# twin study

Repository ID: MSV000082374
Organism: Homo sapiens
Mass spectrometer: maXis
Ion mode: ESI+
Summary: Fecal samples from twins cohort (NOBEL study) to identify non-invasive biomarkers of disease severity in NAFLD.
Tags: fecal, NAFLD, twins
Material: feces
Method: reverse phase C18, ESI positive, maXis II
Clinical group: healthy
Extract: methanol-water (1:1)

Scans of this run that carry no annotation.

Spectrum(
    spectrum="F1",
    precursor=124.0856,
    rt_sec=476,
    peaks={124.085: 100, 107.060: 5}
)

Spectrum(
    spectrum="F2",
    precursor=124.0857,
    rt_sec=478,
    peaks={124.085: 100, 124.040: 12, 123.104: 7, 124.057: 6}
)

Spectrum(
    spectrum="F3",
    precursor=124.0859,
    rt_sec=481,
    peaks={124.085: 100, 123.089: 12, 124.041: 10, 123.054: 6}
)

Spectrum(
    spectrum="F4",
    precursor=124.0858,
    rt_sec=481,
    peaks={124.086: 100, 83.058: 11}
)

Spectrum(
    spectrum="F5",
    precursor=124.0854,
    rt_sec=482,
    peaks={124.086: 100, 83.061: 3}
)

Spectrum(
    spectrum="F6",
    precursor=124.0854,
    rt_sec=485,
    peaks={124.086: 100, 83.060: 17, 84.041: 7, 107.058: 7, 92.910: 5}
)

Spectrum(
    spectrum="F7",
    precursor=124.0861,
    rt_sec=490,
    peaks={124.087: 100, 123.092: 12, 124.037: 10, 124.147: 3}
)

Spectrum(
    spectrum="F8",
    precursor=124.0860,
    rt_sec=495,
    peaks={124.087: 100, 83.059: 12}
)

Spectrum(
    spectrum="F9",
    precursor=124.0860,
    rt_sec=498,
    peaks={124.087: 100, 83.058: 5}
)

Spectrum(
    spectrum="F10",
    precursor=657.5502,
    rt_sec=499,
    peaks={357.279: 100, 358.284: 25, 655.491: 20, 283.267: 18, 121.100: 10, 175.148: 9, 339.263: 9, 149.130: 7, 265.259: 6, 181.127: 6, 297.236: 5, 249.181: 5, 147.112: 5, 654.486: 5, 247.169: 5, 359.284: 5, 123.116: 4, 93.070: 4, 340.273: 4, 337.251: 4, 109.098: 4, 167.149: 4, 655.593: 4, 163.154: 4, 201.159: 4, 205.187: 3, 380.340: 3, 97.102: 3}
)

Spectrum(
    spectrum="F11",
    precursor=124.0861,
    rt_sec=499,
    peaks={124.087: 100, 83.057: 10}
)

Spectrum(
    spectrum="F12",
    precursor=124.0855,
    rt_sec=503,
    peaks={124.086: 100, 83.059: 7}
)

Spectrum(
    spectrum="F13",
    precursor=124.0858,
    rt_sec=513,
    peaks={124.086: 100, 83.060: 15, 107.065: 4, 110.081: 4}
)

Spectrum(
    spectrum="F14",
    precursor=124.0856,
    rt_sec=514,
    peaks={124.085: 100, 110.085: 3, 83.059: 2}
)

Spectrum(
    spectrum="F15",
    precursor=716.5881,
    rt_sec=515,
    peaks={416.316: 100, 417.323: 21, 341.289: 13, 283.264: 8, 133.101: 6, 76.041: 5, 342.291: 4, 213.167: 4, 95.084: 4, 163.147: 4, 187.155: 4, 323.275: 4, 294.206: 4, 149.131: 4, 135.118: 3, 224.126: 3, 264.271: 3, 231.177: 3, 136.123: 3, 229.209: 2, 93.068: 2, 713.488: 2, 145.100: 2, 203.192: 2, 283.223: 2, 413.382: 2, 418.324: 2, 177.161: 2}
)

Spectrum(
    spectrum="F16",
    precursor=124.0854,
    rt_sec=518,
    peaks={124.085: 100, 83.060: 6, 107.058: 4, 84.042: 2}
)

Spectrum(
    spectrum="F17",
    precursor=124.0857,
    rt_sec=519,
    peaks={124.087: 100, 83.065: 5}
)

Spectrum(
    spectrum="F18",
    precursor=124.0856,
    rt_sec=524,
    peaks={124.086: 100, 83.060: 5}
)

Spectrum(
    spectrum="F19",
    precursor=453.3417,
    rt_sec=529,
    peaks={187.037: 100, 453.336: 85, 205.052: 29, 97.100: 8, 123.041: 7, 327.268: 6, 250.078: 5, 407.244: 5, 451.019: 5, 190.083: 5, 294.220: 5, 323.170: 5, 370.269: 5, 188.042: 5, 451.401: 4, 205.028: 4, 421.224: 4, 415.140: 3}
)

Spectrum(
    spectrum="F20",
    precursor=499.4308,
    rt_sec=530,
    peaks={160.076: 100, 159.091: 64, 499.433: 63, 177.103: 62, 130.064: 41, 481.421: 27, 132.048: 16, 117.058: 12, 132.074: 9, 148.075: 9, 482.430: 8, 140.052: 7, 161.075: 7, 111.118: 6, 142.069: 6, 178.094: 5, 81.069: 5, 116.055: 5, 149.089: 5, 160.007: 5, 497.399: 5, 104.990: 4, 133.084: 4, 95.082: 4, 145.057: 4, 323.324: 4, 405.242: 4, 94.063: 4}
)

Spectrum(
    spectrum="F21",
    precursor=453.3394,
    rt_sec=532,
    peaks={187.038: 100, 453.340: 97, 188.041: 10, 205.048: 7}
)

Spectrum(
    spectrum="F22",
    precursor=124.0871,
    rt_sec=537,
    peaks={124.088: 100, 83.060: 13, 84.058: 4, 105.068: 2}
)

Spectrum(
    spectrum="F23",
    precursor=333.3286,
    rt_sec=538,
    peaks={333.331: 100, 123.092: 31, 136.099: 5, 318.308: 4, 121.072: 4, 248.239: 3, 149.101: 3, 175.051: 3, 124.095: 3, 125.119: 2, 320.328: 2, 266.290: 2, 122.086: 2, 125.022: 2, 121.101: 1}
)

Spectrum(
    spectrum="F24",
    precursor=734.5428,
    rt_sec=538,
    peaks={734.539: 100, 297.261: 9, 453.287: 8, 454.296: 8, 345.262: 7, 125.062: 6, 251.185: 5, 711.214: 5, 421.305: 5, 732.589: 5, 436.320: 5, 225.151: 5, 621.421: 5, 182.109: 5, 299.194: 5, 467.424: 5, 452.282: 4, 175.151: 4, 293.117: 4, 128.059: 4, 154.062: 4, 253.128: 4, 339.273: 4, 405.298: 4, 101.072: 4, 677.501: 4, 333.128: 4, 430.746: 4}
)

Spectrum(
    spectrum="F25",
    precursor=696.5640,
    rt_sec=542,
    peaks={414.304: 100, 415.309: 32, 339.273: 12, 215.181: 8, 232.184: 8, 107.083: 8, 201.163: 7, 693.643: 7, 147.117: 6, 173.134: 6, 310.293: 6, 158.086: 6, 256.225: 5, 311.295: 5, 229.193: 5, 121.100: 5, 157.108: 5, 227.182: 5, 278.295: 4, 238.142: 4, 230.171: 4, 243.175: 4, 131.089: 4, 144.104: 4, 277.145: 4, 133.099: 4, 125.136: 4, 187.147: 4}
)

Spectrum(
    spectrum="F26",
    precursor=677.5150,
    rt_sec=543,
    peaks={677.517: 100, 435.287: 20, 348.255: 10, 590.486: 8, 591.497: 5, 675.566: 5, 128.031: 5, 436.291: 4, 615.509: 3, 417.278: 3, 349.265: 3, 350.265: 3, 661.514: 3, 392.296: 2, 81.077: 2, 146.065: 2, 188.102: 2, 283.271: 2, 667.192: 2, 106.045: 2, 321.150: 2, 187.144: 2, 390.312: 2, 165.092: 2, 308.302: 2, 479.362: 2, 634.433: 2, 221.151: 2}
)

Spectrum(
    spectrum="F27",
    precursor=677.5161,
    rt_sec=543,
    peaks={677.515: 100, 348.252: 10, 590.484: 7, 675.564: 7, 435.285: 5, 373.286: 4, 417.273: 4, 675.500: 3, 591.480: 3, 270.158: 3, 436.286: 2, 147.121: 2, 635.849: 2, 592.444: 2, 110.014: 2, 212.171: 2, 393.318: 2, 177.132: 2, 190.099: 2, 414.331: 2, 577.419: 2, 363.277: 2, 200.154: 2, 374.240: 2, 145.093: 1, 175.149: 1, 589.337: 1, 645.480: 1}
)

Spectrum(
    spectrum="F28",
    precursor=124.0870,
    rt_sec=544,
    peaks={124.087: 100, 123.090: 11, 123.068: 3, 123.048: 2}
)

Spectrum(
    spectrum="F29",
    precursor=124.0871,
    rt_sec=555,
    peaks={124.086: 100, 123.089: 13, 124.040: 5}
)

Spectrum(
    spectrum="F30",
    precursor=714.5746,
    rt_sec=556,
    peaks={414.305: 100, 415.308: 30, 339.272: 11, 416.310: 4, 340.275: 3, 321.259: 3, 133.100: 2, 159.119: 2, 304.194: 2, 149.131: 2, 147.117: 2, 135.117: 2, 76.039: 2, 213.164: 2, 121.102: 2, 158.082: 2, 203.143: 2, 119.087: 2, 229.162: 2, 161.135: 2, 322.266: 2, 243.173: 2, 215.180: 1, 211.148: 1, 201.161: 1, 231.175: 1, 157.098: 1, 107.085: 1}
)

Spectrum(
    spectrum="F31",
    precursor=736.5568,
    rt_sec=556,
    peaks={736.558: 100, 454.294: 13, 661.519: 4, 216.136: 3, 415.311: 3, 98.025: 3, 633.464: 3, 437.302: 2, 482.370: 2, 718.518: 2, 719.583: 2, 436.287: 2, 471.417: 2, 734.547: 2, 213.162: 2, 301.184: 2, 379.197: 2, 131.078: 2, 139.116: 2, 188.150: 2, 269.122: 2, 336.256: 2, 733.566: 2, 317.216: 2, 208.118: 2, 358.296: 2, 480.362: 2, 525.357: 2}
)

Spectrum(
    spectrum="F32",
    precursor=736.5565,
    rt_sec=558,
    peaks={736.557: 100, 733.539: 7, 454.274: 6, 415.285: 5, 454.310: 5, 379.265: 5, 436.281: 5, 732.564: 5, 455.297: 5, 145.104: 4, 719.546: 4, 716.626: 4, 97.102: 4, 284.280: 4, 125.070: 4, 185.096: 4, 357.277: 4, 206.049: 3, 733.588: 3, 100.081: 3, 105.070: 3, 98.025: 3, 718.524: 3, 180.078: 3, 186.138: 3, 662.538: 3, 159.126: 3, 414.286: 3}
)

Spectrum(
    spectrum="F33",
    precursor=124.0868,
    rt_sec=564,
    peaks={124.087: 100, 123.093: 15, 123.941: 3}
)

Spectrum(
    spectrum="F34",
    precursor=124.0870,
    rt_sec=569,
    peaks={124.086: 100, 83.060: 3}
)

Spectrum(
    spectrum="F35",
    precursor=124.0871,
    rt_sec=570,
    peaks={124.088: 100, 83.060: 19, 82.066: 5, 107.062: 4, 84.054: 3}
)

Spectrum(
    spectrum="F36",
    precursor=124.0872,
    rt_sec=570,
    peaks={124.086: 100, 123.094: 31, 123.963: 10, 124.036: 3, 124.159: 2}
)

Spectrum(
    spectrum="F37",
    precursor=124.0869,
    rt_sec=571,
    peaks={124.087: 100, 123.091: 16, 124.041: 5}
)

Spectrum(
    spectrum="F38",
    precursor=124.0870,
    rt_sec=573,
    peaks={124.086: 100, 83.061: 4}
)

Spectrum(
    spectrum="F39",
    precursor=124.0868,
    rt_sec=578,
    peaks={124.087: 100, 83.063: 6}
)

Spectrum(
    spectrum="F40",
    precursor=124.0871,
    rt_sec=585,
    peaks={124.087: 100, 123.092: 13, 123.137: 6, 124.034: 6, 123.966: 4}
)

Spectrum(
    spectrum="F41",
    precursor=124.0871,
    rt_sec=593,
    peaks={124.087: 100, 83.055: 2}
)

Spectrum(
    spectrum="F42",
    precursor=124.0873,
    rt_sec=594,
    peaks={124.088: 100, 83.063: 3}
)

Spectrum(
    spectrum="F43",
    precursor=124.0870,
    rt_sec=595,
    peaks={124.088: 100, 83.059: 8, 84.041: 3}
)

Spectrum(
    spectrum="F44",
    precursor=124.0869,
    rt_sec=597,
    peaks={124.088: 100, 83.058: 11, 84.043: 4, 97.064: 4}
)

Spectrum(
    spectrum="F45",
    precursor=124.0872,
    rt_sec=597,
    peaks={124.088: 100, 83.058: 6, 109.084: 3, 84.068: 3}
)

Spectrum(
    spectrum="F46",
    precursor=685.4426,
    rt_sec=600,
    peaks={685.444: 100, 682.610: 3, 137.059: 3, 553.364: 2, 319.231: 2, 495.274: 2, 123.042: 2, 681.723: 2, 681.544: 2, 325.251: 2, 617.564: 2, 220.958: 2, 352.000: 2, 313.306: 2, 664.516: 2, 145.061: 2, 328.089: 2, 85.100: 2, 403.256: 2, 578.241: 2, 668.570: 2, 678.726: 2, 119.087: 2, 682.990: 2, 177.012: 1, 189.114: 1, 527.489: 1, 674.534: 1}
)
